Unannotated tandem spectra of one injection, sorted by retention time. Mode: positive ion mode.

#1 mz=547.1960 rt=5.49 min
strong (>30%): 337.1018
medium (5-30%): 233.0497 233.0770 338.1041 339.1231
weak (<5%): 115.9512 234.0831 276.9124 277.2188 336.9925 338.0133 372.2017 375.2875 434.9414 463.9985 470.9272 473.0551 502.1796 547.1987

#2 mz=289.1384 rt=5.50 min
strong (>30%): 289.1373
medium (5-30%): 198.9593 220.8666 233.0867 247.0841

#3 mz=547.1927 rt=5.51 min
strong (>30%): 337.0987
medium (5-30%): 233.0741 233.1106 234.0882 337.0363 338.0849 338.1088 339.1094 365.1171
weak (<5%): 124.0837 205.0559 232.9693 248.9209 284.2905 293.1202 314.8675 333.1736 335.8674 338.2462 371.1493 383.9627 483.0005

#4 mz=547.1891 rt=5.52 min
strong (>30%): 337.1042
medium (5-30%): 233.0809 338.1033
weak (<5%): 299.0042 337.2110 407.0516

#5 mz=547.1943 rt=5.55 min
strong (>30%): 337.1013
medium (5-30%): 233.0453 233.0785 338.0703 338.1091 339.1101
weak (<5%): 151.9777 195.0988 217.0809 234.0895 236.0702 238.9491 246.9314 262.0997 273.1047 335.2325 336.9461 362.9796 456.9457 530.3083

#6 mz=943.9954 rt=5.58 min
strong (>30%): 944.0007
medium (5-30%): 337.1014 337.1979 339.2527 359.2312 366.1295 366.8049 400.9181 406.9861 410.2171 440.2381 501.0608 531.1346 604.1944 622.2330 641.0050 663.3889 664.3834 700.0084 731.4155 940.9575
weak (<5%): 474.8647

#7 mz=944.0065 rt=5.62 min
strong (>30%): 219.1029 280.9989 337.0980 368.0699 377.0325 385.1764 396.0787 413.2628 661.2390 730.8576 895.2830
medium (5-30%): 413.0518 426.9669 701.3748 756.7803 811.0554 813.0258 921.9054 931.7249 934.6531

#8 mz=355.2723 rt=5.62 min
strong (>30%): 91.0568 111.0784 147.0838 177.0876 215.0263 223.0902 252.0531 263.2069 313.2552 325.1566 327.2039 353.1053 353.1865 353.2769
medium (5-30%): 180.0476 331.0207

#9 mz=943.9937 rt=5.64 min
strong (>30%): 84.9605 211.1543 287.1666 359.1692 407.0667 439.2389 627.3503 629.0917 635.3242 658.2905 665.2297 692.3436 703.8845 733.0512 884.3263 921.9017 941.0774
medium (5-30%): 677.1086 919.9048

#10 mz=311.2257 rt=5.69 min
strong (>30%): 293.2082
medium (5-30%): 137.1333 149.0737 193.1241 207.0983 209.1157 211.1325 280.2342 291.1993 293.1256 293.1648 294.2224 295.2114

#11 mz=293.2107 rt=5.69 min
strong (>30%): 81.0713 133.1038 137.0633 165.1273 175.9815 176.1208 187.1333 194.1212 197.0123 252.0918 277.1875 288.0755 291.1136
medium (5-30%): 215.0139 291.1808

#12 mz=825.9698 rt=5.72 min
strong (>30%): 200.7888 208.9215 219.0632 247.8755 263.9138 276.0797 299.9197 337.0710 337.9103 347.9810 357.8763 365.1382 376.8337 542.2309 581.9092 583.9507 641.2305 693.8752 693.9756 756.8653 787.0554 822.0322

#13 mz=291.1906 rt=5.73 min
strong (>30%): 291.1880
medium (5-30%): 163.0354 195.1121 205.0780 205.1646 230.9922 231.0331 234.0847 251.1284 274.9827 275.2052 289.1186

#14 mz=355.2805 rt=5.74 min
strong (>30%): 355.2789
medium (5-30%): 105.0733 230.1392 233.0759 261.2148 277.1161 299.0691 313.0313 331.2868 353.3351

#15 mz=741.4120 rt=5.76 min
strong (>30%): 741.4069
medium (5-30%): 89.0412 299.1828 397.0784 469.2140 523.2334 529.0945 595.2347 655.2948
weak (<5%): 233.0329 275.2048 313.1709 357.0914 427.1295 431.2718 455.1565 455.2196 455.2454 462.1089 469.2484 485.0934 583.2816

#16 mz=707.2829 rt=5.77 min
strong (>30%): 365.1355
medium (5-30%): 243.0995 337.0890 337.1119 355.1892 361.2522 365.0952 366.1370 371.0103 395.9561 451.2850 552.2739
weak (<5%): 227.1194 243.0733 291.0146 337.0485 365.6790 367.1139 367.1535 409.0675 469.1479 661.5663

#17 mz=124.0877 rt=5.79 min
strong (>30%): 124.0874
medium (5-30%): 106.0729

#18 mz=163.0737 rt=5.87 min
strong (>30%): 105.0350 163.0734
medium (5-30%): 106.0356 107.0585

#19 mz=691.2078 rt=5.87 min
strong (>30%): 365.1345 366.1419
medium (5-30%): 145.0104 227.2002 284.0214 285.0016 365.0648 366.1028 367.1229 371.0529 411.1606 411.2879 436.0850 440.7998 489.1689 497.1534 688.4643
weak (<5%): 314.2092 344.2269 353.3604 369.1354 390.1206

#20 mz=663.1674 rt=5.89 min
strong (>30%): 337.1016 365.1213
medium (5-30%): 226.9405 337.0228 338.1037 339.1094 347.0394 347.1779 351.1809 366.0921 366.1243 415.2376 491.2721 539.1484 552.1732 661.2538 661.4310
weak (<5%): 194.8170 337.6520 338.8510

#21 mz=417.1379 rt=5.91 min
strong (>30%): 417.1428
medium (5-30%): 98.9742 135.1009 163.0755 193.0200 233.0786 261.1031 315.3083 321.2336 333.2198 335.1535 339.1920 346.0903 415.1844 415.2580
weak (<5%): 283.0215 327.0684 374.1493

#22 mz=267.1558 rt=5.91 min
strong (>30%): 245.0359 251.2026 261.0975
medium (5-30%): 187.1592 247.2413

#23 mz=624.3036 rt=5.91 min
strong (>30%): 621.9843 624.3027
medium (5-30%): 254.9269 270.0538 270.9282 274.9236 289.9468 307.0861 310.0233 311.2357 313.2431 335.1826 337.0940 338.0847 340.0918 341.1990 352.9415 367.2610 405.1590 413.9827 417.1074 622.0298

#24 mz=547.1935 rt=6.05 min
strong (>30%): 337.1019
medium (5-30%): 233.0773 336.9607 338.1069
weak (<5%): 163.0719 265.0515 305.1352 338.0103 340.0789

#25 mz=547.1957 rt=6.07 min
strong (>30%): 337.1055
medium (5-30%): 233.0733 234.0719 299.1830 338.1077
weak (<5%): 233.0358 234.0535 262.9267 287.1058 312.1230 321.2027 337.0012 339.1236 365.1469 390.0554 417.0808

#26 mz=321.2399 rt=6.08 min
strong (>30%): 321.2363
medium (5-30%): 148.0166 179.1478 223.1332 239.0656 263.1086 263.2017 303.2241 318.1604
weak (<5%): 95.0880

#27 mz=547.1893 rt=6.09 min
strong (>30%): 337.1032
medium (5-30%): 231.0637 233.0339 233.0888 256.0111 336.9516 337.0283 338.0619 338.1104 339.0962 365.1352 414.9511 545.3198
weak (<5%): 234.0107 401.7941 450.2802 513.2337

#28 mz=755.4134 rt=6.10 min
strong (>30%): 365.1302 366.0630 755.4178
medium (5-30%): 279.1741 313.8618 323.0976 337.1128 365.0876 413.1966 427.0933 434.0712 439.1631 445.1899 449.8626 503.0638 523.0720 539.9450 544.9172 584.2458 711.9436 711.9860 712.9197

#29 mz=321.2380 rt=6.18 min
strong (>30%): 321.2378
medium (5-30%): 213.1142 233.2077 264.8856 280.2758 304.2317 319.1945

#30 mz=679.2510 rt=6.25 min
strong (>30%): 337.1021 365.1358 367.2459
medium (5-30%): 337.0366 338.1104 366.1400 368.2453
weak (<5%): 336.9988 338.0710

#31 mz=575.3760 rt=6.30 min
strong (>30%): 365.1334 367.2435 575.3740
medium (5-30%): 261.0991 337.1013 338.0992 366.1350
weak (<5%): 191.1626 227.1298 227.1716 230.8837 233.0712 234.0637 261.0745 336.9433 337.0418 338.0345 349.0890 368.2292 451.2000 497.2700 501.0049

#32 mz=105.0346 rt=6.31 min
strong (>30%): 105.0349

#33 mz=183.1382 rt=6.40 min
strong (>30%): 183.1348
medium (5-30%): 97.9689 142.9625 153.1004 155.9735 159.9716 160.9710 177.9493

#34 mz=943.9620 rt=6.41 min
strong (>30%): 302.0785 308.1555 321.2178 349.1597 472.1760 505.9620 551.3118 589.0554 618.0737 629.1695 649.2880 677.2343 681.4262 730.3865 814.4314
medium (5-30%): 337.1143 442.2710

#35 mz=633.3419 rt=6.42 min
strong (>30%): 337.1057
medium (5-30%): 317.0493 337.0436 338.0993 339.1116 365.1298
weak (<5%): 204.0699 221.1563 289.0999 319.1746 319.2179 320.1768 320.2220 320.9646 338.3524 351.1561 365.0522 366.1255 371.2037 378.1753

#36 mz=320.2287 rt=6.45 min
strong (>30%): 89.0069 179.1103 259.0556

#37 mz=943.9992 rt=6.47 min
strong (>30%): 943.9932
medium (5-30%): 165.0810 189.0236 228.1505 330.1367 337.0982 338.0726 369.2360 388.9605 439.1573 454.1644 482.9913 541.1744 569.2631 623.1211 627.9827 657.0482 736.0371 806.3562 928.8210
weak (<5%): 237.0791 592.1060

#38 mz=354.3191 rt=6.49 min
strong (>30%): 135.0823 313.2977 331.3044
medium (5-30%): 247.7685 293.7755 332.2837

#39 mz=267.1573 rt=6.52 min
strong (>30%): 105.0697 149.1226 150.0949 151.1470 191.1788 200.9865 213.1333 249.0883 250.1502

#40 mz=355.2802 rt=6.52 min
strong (>30%): 355.2797
medium (5-30%): 97.1040 106.0341 161.0643 164.0716 168.1371 227.1685 270.2274 278.2201 293.1754 313.2952 315.2927 331.2695 331.3013 332.2864 339.0009 339.2481 349.3115
weak (<5%): 331.7768 336.3906

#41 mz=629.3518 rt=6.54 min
strong (>30%): 215.1311 629.3604
medium (5-30%): 102.0466 169.1256 179.1081 197.1207 201.1098 215.0633 215.1023 246.9044 267.1499 289.0365 335.1584 336.1939 337.1101 348.1651 351.1285 365.1282 415.2293 483.3036 487.3089 627.2487

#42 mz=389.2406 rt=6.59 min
strong (>30%): 249.0868 389.2356
medium (5-30%): 149.0199 149.0575 185.0882 185.1151 233.0767 234.0884 249.0411 250.0867 331.1604 347.1841
weak (<5%): 384.4044

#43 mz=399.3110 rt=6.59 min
strong (>30%): 303.1073 399.3148
medium (5-30%): 123.1098 213.1398 219.0330 233.1241 234.9786 238.9408 241.7317 299.1636 317.1522 336.1677 337.0880 340.1907 383.3456 397.2997

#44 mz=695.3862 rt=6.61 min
strong (>30%): 337.1064 381.2595 382.2645
medium (5-30%): 338.1050 381.2043 383.2621
weak (<5%): 201.1364 256.9585 335.0059 339.1115 353.0836 355.1192 355.2887 358.6550 365.1444 377.2892 378.3039 379.2055 385.7886 407.0475 461.0520

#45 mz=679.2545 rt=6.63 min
strong (>30%): 337.1016 365.1368
medium (5-30%): 338.1042 366.1373
weak (<5%): 365.0463

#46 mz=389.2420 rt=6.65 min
strong (>30%): 249.0860
medium (5-30%): 128.8767 148.0569 185.1132 250.0865 341.2426
weak (<5%): 128.9455 148.9876 156.9868 204.1402 231.0706 250.1184 251.0919 275.0957 279.1649 312.2036 383.1847

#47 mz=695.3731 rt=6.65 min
strong (>30%): 337.1040 381.2592
medium (5-30%): 338.1056 382.2632
weak (<5%): 337.0205 381.1435

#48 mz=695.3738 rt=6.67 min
strong (>30%): 337.1040 381.2597
medium (5-30%): 338.1021 382.2191 382.2626
weak (<5%): 185.0865 381.1354

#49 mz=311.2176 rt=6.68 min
strong (>30%): 311.2136
medium (5-30%): 225.1475 228.0279 259.1956 276.2236 309.1740 309.2036

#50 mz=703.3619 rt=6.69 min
strong (>30%): 365.1374 389.2388
medium (5-30%): 249.0589 249.0874 250.0876 337.0842 345.1929 346.2170 374.0657 381.2218 381.2603 389.1766 390.2359 407.0591
weak (<5%): 247.1348 343.1508 374.2242 381.1427 387.1717 388.9856 389.1152 656.4792

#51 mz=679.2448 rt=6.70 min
strong (>30%): 337.1042 365.1343
medium (5-30%): 338.1099 366.1395
weak (<5%): 367.1376 381.2513

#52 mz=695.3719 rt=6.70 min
strong (>30%): 337.1047 381.2585
medium (5-30%): 338.1059 382.2608

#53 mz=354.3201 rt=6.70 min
strong (>30%): 331.2934 351.3067 354.3186
medium (5-30%): 99.0796 149.0922 191.0907 209.1565 222.0519 233.0460 233.2122 239.1925 243.2155 249.2221 259.1946 286.2607 295.2741 296.2669 313.2813 330.0646 332.3005 352.2081

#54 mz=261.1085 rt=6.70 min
strong (>30%): 261.1091
medium (5-30%): 212.9029

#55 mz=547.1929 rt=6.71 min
strong (>30%): 337.1045
medium (5-30%): 233.0790 267.1387 319.2126 331.9695 337.0520 337.2047 338.1166 545.2878
weak (<5%): 203.0695 250.9143 277.1909 311.3023 325.1924 382.2651 399.0731 453.9430 491.4697 504.2310 544.2717 545.1266 545.3289

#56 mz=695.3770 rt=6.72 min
strong (>30%): 337.1030 381.2606
medium (5-30%): 338.1042 382.2626
weak (<5%): 381.1554

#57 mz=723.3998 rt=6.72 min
strong (>30%): 365.1344 381.2639
medium (5-30%): 337.1054 365.0599 366.1160 366.1359 367.1465 382.2644
weak (<5%): 293.0550 382.2052 441.1105

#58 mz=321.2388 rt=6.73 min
strong (>30%): 321.2352
medium (5-30%): 145.0875 177.1651 201.1531 205.1335 305.2389 319.1518
weak (<5%): 266.2436

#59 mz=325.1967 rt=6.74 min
strong (>30%): 325.1935
medium (5-30%): 93.0147 98.0955 171.1378 201.9182 224.2023 241.2471 244.9474 245.2300 265.2236 274.8442 285.2830 307.2008
weak (<5%): 161.0724

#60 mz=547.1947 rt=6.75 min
strong (>30%): 337.0985 338.1138
medium (5-30%): 107.0898 113.9474 201.1182 205.0800 233.0692 255.2007 321.9417 329.1258 336.7383 337.0460 337.1573 405.1386 422.1363 473.2847 508.2336 526.9615 545.3235
weak (<5%): 338.0233

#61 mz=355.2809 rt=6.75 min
strong (>30%): 243.1432 313.2925 331.2985 332.2715 355.2780
medium (5-30%): 157.1006 179.1609 243.2001 245.0292 263.2575 272.2483 279.1285 287.0562 313.2485 331.2281 331.2558 332.3084 333.2957 341.2541 341.2733 353.2680 353.3423

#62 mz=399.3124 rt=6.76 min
strong (>30%): 181.1008 254.1403 283.1438 337.0958 343.2072 381.2505 397.2353 397.3170

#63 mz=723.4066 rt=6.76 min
strong (>30%): 365.1346 381.2597
medium (5-30%): 366.1401 382.2607
weak (<5%): 365.0636 366.0862 381.1990

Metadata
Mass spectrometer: maXis
Method: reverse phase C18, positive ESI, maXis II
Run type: blank
Project: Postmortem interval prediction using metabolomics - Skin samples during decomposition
